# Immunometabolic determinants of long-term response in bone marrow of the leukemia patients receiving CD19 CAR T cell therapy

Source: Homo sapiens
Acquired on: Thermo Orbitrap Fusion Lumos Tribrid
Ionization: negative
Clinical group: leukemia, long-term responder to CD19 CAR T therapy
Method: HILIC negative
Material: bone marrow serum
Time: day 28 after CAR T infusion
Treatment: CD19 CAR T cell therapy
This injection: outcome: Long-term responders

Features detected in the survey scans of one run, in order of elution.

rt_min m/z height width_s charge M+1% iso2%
6.86 134.944 1.0e5 14 - - -
6.86 157.998 8.5e4 3 - - -
6.86 156.720 7.8e4 4 - - -
6.87 142.975 8.9e5 5 1 4 8
6.87 187.001 8.2e5 5 1 6 10
6.87 394.252 1.1e5 5 - - -
6.89 434.948 1.7e5 10 - - -
6.90 336.971 2.6e5 12 1 9 14
6.90 238.994 1.5e5 18 - - -
6.91 184.098 4.5e5 3 1 9 -
6.91 210.963 2.9e5 7 - - -
6.91 235.121 8.1e4 4 - - -
6.92 221.031 5.0e5 3 - - -
6.92 283.080 1.6e5 5 1 18 -
6.92 159.965 9.8e4 9 - - -
6.93 87.020 6.1e5 6 - - -
6.93 121.029 1.8e5 25 - - -
6.94 160.061 2.3e5 4 1 7 -
6.94 132.946 1.9e5 10 - - -
6.96 441.975 9.3e4 4 - - -
6.97 246.021 1.1e6 4 1 8 9
6.97 230.047 5.1e5 4 1 8 6
6.97 328.107 4.0e5 4 1 12 -
6.97 335.051 1.9e5 3 - - -
6.97 248.995 1.7e5 4 - - -
6.97 221.976 1.6e5 4 - - -
6.97 276.031 9.4e4 5 - - -
6.98 233.021 1.4e5 4 - - -
6.98 319.077 9.3e4 3 - - -
6.99 196.994 2.9e5 10 - - -
7.00 116.928 9.6e5 4 - - -
7.00 256.961 7.9e4 8 - - -
7.01 154.947 1.6e5 14 - - -
7.02 172.958 6.5e5 11 - - -
7.02 155.083 1.9e5 4 - - -
7.02 232.925 1.9e5 8 - - -
7.02 325.096 9.7e4 3 - - -
7.02 174.954 9.5e4 10 - - -
7.02 123.902 8.5e4 17 - - -
7.03 116.010 1.3e5 5 - - -
7.04 236.953 2.0e5 6 - - -
7.04 86.025 8.0e4 9 - - -
7.05 194.906 3.1e5 6 - - -
7.05 98.972 2.4e5 11 - - -
7.05 146.966 2.2e5 7 - - -
7.05 208.935 1.6e5 7 - - -
7.05 113.989 1.5e5 20 - - -
7.05 210.931 1.0e5 6 - - -
7.05 174.934 1.0e5 15 - - -
7.06 158.939 1.1e6 16 - - -
7.06 155.002 1.9e5 17 - - -
7.06 112.988 1.7e5 20 - - -
7.06 234.976 1.4e5 17 - - -
7.06 129.031 1.3e5 7 - - -
7.06 159.939 1.2e5 15 - - -
7.06 171.947 9.9e4 9 - - -
7.06 99.926 9.5e4 16 - - -
7.06 139.026 9.4e4 10 - - -
7.06 199.058 7.3e5 16 1 6 -
7.06 160.062 2.4e5 3 - - -
7.06 117.929 1.7e5 15 1 9 -
7.07 217.048 1.2e6 7 1 7 33
7.07 295.065 1.2e5 7 - - -
7.07 271.103 1.1e5 8 - - -
7.07 143.991 9.8e4 14 - - -
7.09 116.010 2.3e5 4 - - -
7.09 244.067 2.2e5 7 1 6 -
7.09 159.066 1.1e5 8 - - -
7.11 96.976 1.7e5 18 - - -
7.12 133.051 1.6e5 7 - - -
7.13 116.035 9.4e5 3 1 4 -
7.13 296.099 4.5e5 3 1 12 -
7.13 74.025 2.7e5 3 - - -
7.13 198.038 1.2e5 3 - - -
7.15 217.003 5.3e5 20 - - -
7.16 126.020 1.4e6 4 - - -
7.16 254.961 1.4e5 10 - - -
7.16 337.054 8.3e4 9 - - -
7.16 72.020 8.3e4 8 - - -
7.17 115.004 8.1e5 8 - - -
7.17 116.010 6.2e5 7 1 6 -
7.17 455.156 2.0e5 4 - - -
7.18 144.030 1.2e6 6 1 6 -
7.18 82.030 2.9e5 5 - - -
7.18 114.020 1.8e5 7 - - -
7.18 243.055 1.7e5 9 - - -
7.18 226.033 1.3e5 5 - - -
7.18 115.026 1.1e5 5 - - -
7.19 228.085 2.5e5 4 - - -
7.19 348.016 2.2e5 5 1 17 -
7.19 152.996 2.0e5 4 - - -
7.19 286.000 1.9e5 8 1 12 25
7.19 324.094 1.3e5 7 - - -
7.19 257.984 1.2e5 5 - - -
7.19 187.098 1.2e5 5 - - -
7.19 139.026 1.1e5 6 - - -
7.19 281.062 1.0e5 13 - - -
7.19 127.023 8.6e4 5 - - -
7.19 145.051 8.4e4 9 - - -
7.20 326.146 8.5e5 5 1 13 -
7.20 75.009 7.3e5 55 - - -
7.20 255.072 2.8e5 10 1 10 -
7.20 147.066 1.6e5 7 - - -
7.20 320.997 1.2e5 16 - - -
7.20 179.061 9.5e4 3 - - -
7.20 242.176 9.4e4 8 - - -
7.20 432.954 8.7e4 5 1 31 -
7.21 130.051 1.5e5 4 - - -
7.21 191.020 1.0e5 13 - - -
7.22 88.004 3.5e5 5 - - -
7.22 268.067 2.7e5 5 - - -
7.22 215.045 1.8e5 8 - - -
7.22 170.007 1.7e5 5 - - -
7.22 311.169 1.6e5 7 1 19 -
7.22 367.105 1.3e5 6 - - -
7.22 325.184 1.3e5 7 - - -
7.22 151.026 1.2e5 10 - - -
7.22 142.051 1.1e5 4 - - -
7.22 294.113 9.2e4 4 - - -
7.22 339.200 8.8e4 5 - - -
7.22 128.035 8.5e4 7 - - -
7.22 282.111 8.4e4 5 - - -
7.23 293.049 1.2e6 9 1 10 -
7.23 359.120 9.2e5 4 1 13 -
7.23 293.176 5.6e5 6 1 18 -
7.23 103.004 5.4e5 4 - - -
7.23 183.016 4.2e5 5 - - -
7.23 455.156 2.8e5 3 1 28 -
7.23 72.993 2.6e5 9 - - -
7.23 211.059 2.3e5 10 - - -
7.23 155.002 2.3e5 5 - - -
7.23 353.103 2.1e5 4 1 23 -
7.23 245.984 2.1e5 4 - - -
7.23 94.981 1.8e5 21 - - -
7.23 236.105 1.5e5 8 - - -
7.23 125.119 1.3e5 3 - - -
7.23 129.019 1.3e5 16 - - -
7.23 300.057 1.1e5 8 - - -
7.23 299.098 1.1e5 5 - - -
7.23 401.076 1.0e5 7 - - -
7.23 283.067 1.0e5 3 - - -
7.23 192.029 9.6e4 3 - - -
7.23 279.124 9.4e4 3 - - -
7.23 477.138 8.8e4 4 - - -
7.23 253.056 8.1e4 8 - - -
7.23 267.072 7.8e4 6 - - -
7.24 87.009 1.4e6 9 1 4 -
7.24 85.029 1.2e6 8 1 5 -
7.24 123.116 1.0e6 4 - - -
7.24 149.045 7.5e5 13 1 6 8
7.24 119.017 6.6e5 8 1 4 -
7.24 95.014 6.0e5 9 1 4 -
7.24 97.029 1.3e5 9 - - -
7.24 314.092 1.1e5 4 - - -
7.24 99.045 1.0e5 6 - - -
7.24 383.065 8.4e4 7 - - -
7.25 125.024 4.6e5 5 1 7 -
7.25 83.014 2.4e5 8 - - -
7.25 303.179 2.3e5 4 - - -
7.25 107.035 1.6e5 4 - - -
7.25 171.066 1.2e5 4 - - -
7.26 180.067 9.9e5 4 - - -
7.26 271.233 8.8e5 2 - - -
7.26 263.183 2.8e5 2 - - -
7.27 262.070 6.5e5 4 1 11 -
7.27 362.081 2.9e5 2 - - -
7.27 444.084 2.2e5 2 - - -
7.27 280.078 2.2e5 3 - - -
7.28 141.029 9.1e5 4 - - -
7.28 534.138 8.3e5 3 1 17 -
7.28 616.142 3.7e5 2 - - -
7.28 202.049 3.0e5 3 - - -
7.28 284.052 2.4e5 4 - - -
7.28 366.055 1.7e5 2 - - -
7.28 448.058 1.7e5 2 - - -
7.28 216.031 1.3e5 2 - - -
7.29 156.053 1.3e6 4 - - -
7.29 96.020 1.3e6 4 - - -
7.29 196.059 8.8e5 3 - - -
7.29 238.056 5.8e5 4 - - -
7.29 320.059 3.4e5 3 - - -
7.29 442.069 3.3e5 2 - - -
7.29 201.038 3.3e5 10 - - -
7.29 402.062 2.6e5 2 - - -
7.29 278.062 2.5e5 2 - - -
7.29 343.062 1.8e5 3 - - -
7.30 114.056 9.2e5 3 - - -
7.30 118.970 1.9e5 3 - - -
7.30 129.042 1.8e5 3 - - -
7.30 294.120 1.5e5 2 - - -
7.30 127.996 1.0e5 4 - - -
7.30 116.972 5.3e5 7 - - -
7.30 178.296 4.4e5 8 - - -
7.30 141.247 3.4e5 7 - - -
7.30 235.020 1.7e5 9 - - -
7.32 209.004 4.9e5 6 - - -
7.32 178.298 3.0e5 9 - - -
7.32 157.012 2.5e5 4 - - -
7.32 335.034 6.3e5 7 - - -
7.32 253.031 6.0e5 6 - - -
